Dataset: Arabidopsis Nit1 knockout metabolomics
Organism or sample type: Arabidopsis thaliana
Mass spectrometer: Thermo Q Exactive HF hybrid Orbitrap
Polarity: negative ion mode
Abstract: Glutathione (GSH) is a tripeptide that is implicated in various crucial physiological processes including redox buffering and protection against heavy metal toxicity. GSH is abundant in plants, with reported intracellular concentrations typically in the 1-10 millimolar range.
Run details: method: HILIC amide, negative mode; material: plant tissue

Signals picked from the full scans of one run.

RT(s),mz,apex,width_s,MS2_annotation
258,85.028,5.0e6,7,
259,61.987,2.7e7,4,
259,295.031,6.0e6,16,
260,270.946,2.7e7,4,
260,71.013,5.0e6,6,
261,112.987,6.8e6,4,
262,207.029,1.9e7,4,C10H7O5-
262,103.002,1.6e7,21,
265,61.987,2.1e7,3,
265,112.987,4.1e6,3,
266,61.987,1.8e7,2,
267,134.046,8.3e6,6,
268,61.987,1.9e7,4,
273,61.987,1.8e7,6,
279,239.077,4.2e6,5,
280,85.028,6.3e6,1,
281,347.026,5.0e7,5,C12H11O12-
281,129.018,3.5e7,5,C5H5O4-
281,103.002,7.8e6,9,
281,71.013,7.4e6,3,
281,175.024,7.3e6,5,
282,173.008,1.3e8,5,
282,226.996,1.2e8,6,
282,254.015,8.2e7,7,
282,142.998,6.8e7,5,C5H3O5-
282,99.008,3.5e7,6,C4H3O3-
282,111.008,1.9e7,6,
282,365.036,1.8e7,4,C12H13O13-
282,112.987,1.7e7,5,
282,219.014,1.3e7,6,C7H7O8-
282,191.019,1.3e7,5,C6H7O7-
282,236.005,1.1e7,8,
282,85.028,7.9e6,5,
282,71.013,7.9e6,6,
282,145.013,6.9e6,5,
282,237.025,5.3e6,6,
282,208.985,4.9e6,5,
282,383.047,4.5e6,4,
282,61.987,3.3e7,5,
288,476.109,2.8e7,4,(Methylsulfanyl)octyl glucosinolate; C16H31NO9S3 [M-H]-
288,61.987,2.1e7,5,
290,194.103,6.9e6,9,
291,61.987,1.5e7,2,
291,129.018,1.0e7,8,C5H5O4-
293,61.987,1.8e7,7,
296,237.040,4.7e7,4,C11H9O6-
296,121.028,2.7e7,4,
297,239.077,7.8e6,4,
298,577.157,5.3e6,4,
298,161.968,2.3e7,5,
298,353.996,2.1e7,4,
300,194.103,7.0e6,5,
301,476.109,4.6e7,3,(Methylsulfanyl)octyl glucosinolate; C16H31NO9S3 [M-H]-
302,462.094,1.3e7,4,7-methylthioheptyl glucosinolate; C15H29NO9S3 [M-H]-
303,61.987,1.6e7,3,
303,181.014,4.4e6,4,
304,61.987,1.5e7,4,
305,295.031,6.4e6,4,
306,61.987,1.8e7,5,
307,364.125,1.0e7,5,C14H22NO10-
307,577.157,5.2e6,3,
307,87.007,5.3e6,2,
308,416.106,5.6e6,3,
308,279.036,4.3e6,5,C9H11O10-
310,462.093,3.3e7,3,7-methylthioheptyl glucosinolate; C15H29NO9S3 [M-H]-
315,341.085,2.0e7,4,C11H21N2O6S2-
316,477.064,1.7e8,3,
316,96.959,7.2e6,3,
317,61.987,1.6e7,6,
319,61.987,1.6e7,3,
319,402.090,9.6e6,3,
320,448.078,1.1e7,3,Glucolesquerellin; C14H27NO9S3 [M-H]-
321,494.080,2.8e7,2,
321,61.987,1.3e7,3,
324,61.987,1.2e7,2,
325,61.987,1.4e7,8,
328,480.064,6.8e7,3,
328,96.959,5.5e6,4,
328,297.119,4.0e6,4,
329,339.072,1.6e8,5,C15H15O9-
329,223.061,3.0e7,5,C11H11O5-
329,133.013,1.3e7,5,C4H5O5-
329,422.059,1.2e7,3,C15H20NO9S2-
330,157.036,9.8e6,1,C4H6N4O3 [M-H]-
331,434.062,8.8e7,4,C13H24NO9S3-
331,309.119,7.7e6,4,
331,61.987,1.0e7,1,
332,388.074,9.0e6,2,
333,157.036,6.7e7,4,C4H6N4O3 [M-H]-
333,114.030,4.9e6,4,C3H4N3O2-
335,61.987,1.5e7,2,
336,211.024,4.5e6,4,C9H7O6-
337,61.987,1.5e7,4,
338,309.119,1.2e7,4,
341,61.987,1.4e7,8,
345,420.046,4.4e8,3,
345,500.003,1.2e7,3,
345,96.959,1.1e7,2,
345,841.101,4.9e6,3,
345,105.011,4.6e6,3,
347,254.015,2.2e7,11,
348,61.987,1.1e7,2,
349,61.987,1.3e7,2,
350,61.987,1.4e7,3,
353,226.996,1.0e7,10,
353,151.060,8.0e6,5,
354,61.987,1.5e7,2,
355,61.987,1.5e7,7,
355,339.108,4.9e6,4,
356,593.152,9.0e6,2,
358,149.023,4.3e6,5,
358,223.061,1.3e8,6,
358,679.153,2.2e7,5,C30H31O18-
358,531.099,7.0e6,12,
358,341.077,6.8e6,6,
358,420.047,5.6e6,2,4-Methylthiobutyl glucosinolate; C12H23NO9S3 [M-H]-
359,437.040,7.8e6,3,C15H17O13S-
360,339.072,2.4e8,6,Sinapoyl malate; C15H16O9 [M-H]-
360,477.064,8.6e7,2,
360,96.959,2.5e7,4,
360,224.866,2.7e7,2,
360,299.985,1.1e7,3,
360,194.927,6.0e6,3,
360,226.862,4.8e6,2,
361,447.054,1.5e8,3,
362,61.987,4.9e6,5,
362,406.031,3.0e7,3,3-Methylthio-n-propyl glucosinolate; C11H21NO9S3 [M-H]-
363,61.987,9.0e6,2,
366,61.987,1.1e7,3,
367,61.987,1.1e7,3,
368,61.987,1.1e7,2,
368,226.996,6.1e6,8,
369,61.987,1.1e7,2,
370,254.015,1.7e7,9,
370,61.987,1.1e7,6,
374,194.048,2.5e9,4,C6H13NO4S [M-H]-
374,389.106,2.1e8,3,
374,79.956,1.9e7,4,
374,195.048,1.2e7,3,
374,79.955,4.9e6,4,
377,386.076,3.1e7,8,
377,432.155,4.4e6,5,
378,61.987,7.8e6,2,
378,283.104,5.6e6,3,
381,61.987,9.0e6,4,
384,61.987,9.4e6,3,
386,61.987,1.0e7,2,
387,339.108,9.5e6,4,
388,61.987,9.6e6,1,
388,330.047,8.4e6,14,
391,254.015,1.3e7,15,
392,61.987,9.5e6,5,
395,160.841,7.4e6,3,
395,351.120,4.1e6,3,C16H19N2O7-
396,492.104,7.7e7,3,(Methylsulfinyl)octyl glucosinolate; C16H31NO10S3 [M-H]-
397,194.049,1.2e7,5,C6H13NO4S [M-H]-
397,337.104,6.1e6,2,
399,339.108,2.0e7,3,
399,505.136,5.7e6,4,
400,226.996,7.2e7,7,
400,339.072,1.5e7,6,Sinapoyl malate; C15H16O9 [M-H]-
400,343.067,9.7e6,2,C14H15O10-
400,160.841,8.0e6,4,
400,162.838,8.0e6,7,
400,223.061,7.8e6,6,
400,99.008,5.1e6,4,C4H3O3-
400,173.008,4.8e6,7,
400,301.093,8.8e6,2,C13H17O8-
400,61.987,8.0e6,5,
400,381.060,4.0e6,2,
401,285.062,4.6e7,3,
401,347.099,4.1e6,3,
402,227.140,5.4e6,3,
402,187.037,9.1e6,5,
403,197.807,9.9e6,4,
403,195.810,7.9e6,4,
403,199.804,4.6e6,4,
403,61.987,8.3e6,3,
403,151.060,4.3e6,4,
404,141.066,6.0e6,3,C6H9N2O2-
404,128.958,5.7e6,1,
404,169.040,3.1e7,2,
406,164.071,7.2e6,3,C9H11NO2 [M-H]-
414,296.882,3.1e7,6,
414,380.844,1.8e7,6,
414,464.805,8.5e6,6,
414,548.767,5.4e6,6,
414,298.880,6.6e6,6,
415,128.958,1.9e8,9,
415,212.920,1.1e7,7,
432,61.987,4.7e6,3,
435,61.987,1.1e7,4,
435,133.050,4.4e6,6,
438,61.987,1.2e7,1,
438,89.023,7.5e6,4,
439,328.107,6.3e6,3,
439,160.061,6.7e6,3,
440,61.987,2.6e7,3,
440,133.050,6.2e6,2,
440,161.045,5.5e6,4,
440,71.013,5.7e6,4,
442,61.987,3.3e7,1,
442,89.023,2.9e7,8,
442,133.050,5.6e6,3,
442,565.178,4.2e6,2,C23H33O16-
443,61.987,4.6e7,6,
445,242.052,3.5e7,11,
445,215.032,2.5e7,11,
445,113.023,1.2e7,11,C5H5O3-
445,119.034,6.3e6,11,C4H7O4-
445,133.050,5.8e6,2,
445,101.023,5.5e6,4,
446,179.055,6.5e7,12,
446,225.061,1.2e7,11,
446,71.013,1.1e7,9,
446,161.045,1.0e7,10,
446,143.034,7.1e6,11,
447,71.013,7.5e6,4,
447,133.050,5.7e6,2,
448,61.987,4.6e7,6,
448,89.023,3.0e7,7,
448,101.023,5.9e6,4,
448,212.059,5.1e6,2,C6H14NO5S-
449,133.050,5.8e6,4,
451,188.056,4.1e6,10,C7H10NO5-
451,61.987,3.6e7,3,
452,450.057,5.0e6,3,(Methylsulfinyl)pentyl glucosinolate; C13H25NO10S3 [M-H]-
457,112.984,4.8e7,4,
457,71.013,6.2e6,2,
458,89.023,2.8e7,4,
458,225.061,2.6e7,5,
458,113.023,1.2e7,5,
458,161.045,9.4e6,3,
458,71.013,9.2e6,3,
458,143.034,5.9e6,3,
459,101.023,8.7e6,3,
459,179.055,6.7e7,4,
459,163.060,2.9e7,2,C6H11O5-
459,128.034,2.0e7,3,
459,436.041,1.7e7,4,Glucoraphanin; C12H23NO10S3 [M-H]-
459,119.034,1.6e7,4,C4H7O4-
459,210.044,1.5e7,5,
459,343.125,4.4e6,4,
459,308.099,1.0e7,3,
459,329.109,9.9e6,3,
459,209.066,4.8e6,4,
459,221.049,4.4e6,3,C8H13O5S-
460,149.045,2.4e8,3,
460,175.024,1.6e8,3,C6H7O6-
460,163.060,3.3e7,2,C6H11O5-
460,105.018,3.1e7,3,
460,61.987,1.6e7,2,
460,115.002,9.4e6,3,C4H3O4-
460,242.052,6.5e6,3,
460,191.055,5.8e6,3,C7H11O6-
460,285.083,5.5e6,3,
461,272.063,7.9e6,2,
461,359.120,6.7e6,3,
462,134.016,4.8e6,2,
465,202.035,4.1e6,4,C7H8NO6-
468,130.050,5.2e6,2,C5H8NO3-
469,115.003,5.1e6,3,
472,61.987,4.2e6,4,
475,61.987,4.6e6,4,
477,133.013,2.1e8,3,C4H5O5-
478,209.066,5.9e7,4,C7H13O7-
478,149.045,2.4e7,3,
478,115.003,1.4e7,4,
478,61.987,6.0e6,4,
478,130.050,4.3e6,2,
479,135.029,1.4e7,4,
479,134.016,9.6e6,5,
484,210.007,7.2e6,2,
486,61.987,4.8e6,6,
487,110.984,7.8e6,4,
487,147.029,4.7e6,6,C5H7O5-
487,305.045,1.1e7,5,
487,191.019,4.5e6,8,C6H7O7-
487,223.028,4.2e6,7,C7H11O6S-
488,118.050,4.6e7,3,
488,134.017,5.7e6,4,
488,173.092,4.1e6,3,
489,118.050,5.8e7,2,
489,61.987,6.6e6,5,
489,116.034,1.1e7,2,
489,208.061,6.7e6,2,
490,161.045,9.1e6,2,
490,119.034,7.8e6,2,C4H7O4-
496,133.013,3.1e8,3,C4H5O5-
496,165.040,7.0e7,2,C5H9O6-
496,209.066,4.4e7,2,C7H13O7-
496,149.045,2.5e7,2,
496,179.055,2.3e7,2,
496,115.003,2.0e7,2,
496,61.987,1.5e7,2,
496,134.016,1.4e7,3,
496,135.029,1.3e7,2,
496,191.055,1.3e7,3,C7H11O6-
496,173.092,7.6e6,2,
496,147.029,5.7e6,3,C5H7O5-
500,387.115,1.2e8,3,
500,404.105,5.8e7,3,
500,341.109,4.2e7,3,
500,475.131,1.3e7,3,
500,683.226,7.7e6,3,
500,507.157,6.9e6,3,
500,231.931,6.4e6,9,
501,224.056,7.2e6,5,C10H10NO5-
501,566.173,4.2e6,3,
504,376.110,4.9e6,3,
505,189.087,1.5e7,3,C7H13N2O4-
505,61.987,5.0e6,5,
508,165.040,4.0e7,4,
508,61.987,2.4e7,4,
508,134.016,7.0e6,4,
508,145.061,8.4e8,3,
508,245.043,1.1e8,3,C6H14O8P-
508,127.050,3.4e7,3,C5H7N2O2-
508,128.034,1.4e7,3,C5H6NO3-
508,402.165,9.8e6,3,
508,302.101,7.2e6,3,
508,146.058,6.4e6,3,
509,291.131,1.1e7,3,C10H19N4O6-
509,150.092,6.0e6,3,
510,146.045,5.6e7,2,
511,337.078,7.5e7,3,ascorbyl glucoside; C12H18O11 [M-H]-
511,89.034,9.3e6,1,
511,132.040,3.1e7,1,
513,175.046,9.8e7,3,C4H8N4O4 [M-H]-
513,351.102,6.9e7,3,C8H15N8O8-
513,132.040,5.3e7,2,
513,89.034,3.1e7,3,
513,72.008,6.7e6,3,
513,104.034,1.5e8,3,C3H6NO3-
513,74.023,6.7e6,3,
513,105.037,5.0e6,3,
514,177.040,5.4e6,6,
514,61.987,1.1e7,3,
515,191.055,1.0e7,3,C7H11O6-
515,209.066,1.0e7,7,C7H13O7-
515,132.040,9.4e6,2,
515,191.019,4.1e6,17,C6H7O7-
516,95.024,5.5e6,1,
517,131.045,5.5e8,3,
517,113.034,5.9e7,3,C4H5N2O2-
517,114.018,2.8e7,3,C4H4NO3-
517,115.002,8.6e6,9,C4H3O4-
517,263.100,6.3e6,2,
517,285.082,4.1e6,3,
517,132.048,2.5e7,3,
517,95.024,7.7e6,3,
518,61.987,2.0e7,3,
519,149.064,1.2e7,3,
520,146.045,6.0e8,3,C5H9NO4 [M-H]-
520,128.034,3.6e7,3,C5H6NO3-
520,102.055,3.0e7,4,
520,315.081,4.4e6,4,
520,102.055,2.6e7,3,
522,305.045,4.1e6,9,
522,207.051,4.1e6,12,C7H11O7-
522,61.987,9.6e6,4,
522,349.184,5.1e6,3,
523,174.088,2.4e7,3,
523,225.061,1.6e7,4,C7H13O8-
523,131.081,1.1e7,3,
523,179.055,7.2e6,6,
523,115.003,4.4e6,6,
525,214.048,9.8e6,3,C5H13NO6P-
528,61.987,1.2e7,3,
529,61.987,3.0e7,3,
529,332.084,6.3e6,3,C9H18NO12-
529,165.040,7.5e7,6,C5H9O6-
529,149.045,2.4e7,5,
529,179.055,1.1e7,5,
529,131.045,9.8e6,4,
529,209.066,7.5e6,5,C7H13O7-
529,124.983,5.8e6,7,
529,135.029,5.7e6,5,
529,404.105,5.6e6,5,
529,104.034,4.8e6,4,
529,145.061,4.2e6,4,Glutamine; C5H10N2O3 [M-H]-
529,255.106,4.1e6,7,
530,61.987,3.3e7,5,
534,61.987,8.7e6,3,
537,306.077,1.7e7,3,
537,267.072,4.4e6,3,
541,242.078,3.0e7,3,
542,135.029,5.3e6,4,
545,135.029,1.9e7,2,
545,61.987,5.2e6,4,
545,195.050,5.3e7,4,C6H12O7 [M-H]-
545,135.048,2.1e7,4,
545,237.061,7.3e6,4,C8H13O8-
545,207.051,6.0e6,3,C7H11O7-
545,191.019,5.9e6,6,C6H7O7-
545,132.029,1.5e8,3,C4H6NO4-
545,236.023,9.2e6,4,
545,88.039,8.4e6,3,
545,115.003,4.5e6,4,
547,61.987,4.5e6,2,
